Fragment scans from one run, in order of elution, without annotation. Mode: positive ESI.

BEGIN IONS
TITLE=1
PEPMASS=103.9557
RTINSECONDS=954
56.0496 61
58.0653 363
60.0810 999
62.9293 908
END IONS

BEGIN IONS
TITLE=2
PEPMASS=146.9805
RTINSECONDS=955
64.9271 999
79.0541 37
105.9537 127
123.9643 67
END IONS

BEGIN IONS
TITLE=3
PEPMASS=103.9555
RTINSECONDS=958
56.0494 67
58.0650 340
60.0806 999
62.9289 999
END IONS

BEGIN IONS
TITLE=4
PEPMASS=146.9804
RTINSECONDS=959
64.9271 999
79.0540 33
105.9536 131
123.9643 66
END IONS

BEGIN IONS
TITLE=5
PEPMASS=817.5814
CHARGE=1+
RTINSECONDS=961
95.0853 43
97.0285 20
121.1014 29
152.0053 26
184.0739 74
185.0428 38
189.9294 36
224.1767 35
243.0841 97
335.2589 51
519.2938 999
539.3565 448
545.2048 45
655.5286 50
817.5804 579
END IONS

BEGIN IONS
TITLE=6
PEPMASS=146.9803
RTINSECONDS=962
64.9272 999
79.0541 33
105.9538 130
123.9645 65
END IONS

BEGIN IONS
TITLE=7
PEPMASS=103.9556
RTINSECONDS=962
56.0495 50
58.0650 270
60.0806 999
62.9288 949
END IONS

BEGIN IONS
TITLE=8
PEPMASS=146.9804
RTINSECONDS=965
64.9271 999
79.0541 35
105.9537 130
123.9643 63
END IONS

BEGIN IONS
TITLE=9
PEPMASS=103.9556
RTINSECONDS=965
56.0497 66
58.0654 304
60.0810 954
62.9292 999
END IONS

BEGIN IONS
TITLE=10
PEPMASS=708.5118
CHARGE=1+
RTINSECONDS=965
89.0607 30
133.0881 25
332.3009 30
383.1470 53
439.2111 244
495.1885 28
495.2738 999
551.3381 371
607.4008 77
END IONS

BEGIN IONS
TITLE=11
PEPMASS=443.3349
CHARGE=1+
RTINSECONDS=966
70.0653 58
72.0810 127
75.9911 65
135.0449 132
137.9510 51
149.8714 52
160.0768 147
177.1037 71
275.1106 64
443.3386 999
END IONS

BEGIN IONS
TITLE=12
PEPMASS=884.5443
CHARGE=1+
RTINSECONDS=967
473.1983 225
474.2063 167
475.2145 39
500.2216 44
505.2244 31
506.2325 80
517.2245 135
519.2082 27
529.2238 27
530.2322 58
533.2195 441
534.2276 67
545.2198 999
546.2276 79
547.2354 573
562.2578 24
573.2150 36
574.2219 72
577.2460 31
591.2253 34
605.2413 499
606.2490 329
END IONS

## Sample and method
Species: Piper
MS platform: Orbitrap ID-X
Preparation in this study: Leaf tissue extracted with ethanol/water (75:25); LC-HRMS on Orbitrap ID-X, dd-MS2 acquisition, 1 uL injection.
This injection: method: LC-HRMS Orbitrap ID-X, dd-MS2, 1 uL injection; extract: ethanol/water 75:25; material: leaf
Project: Piper Plants LC-HRMS Screening
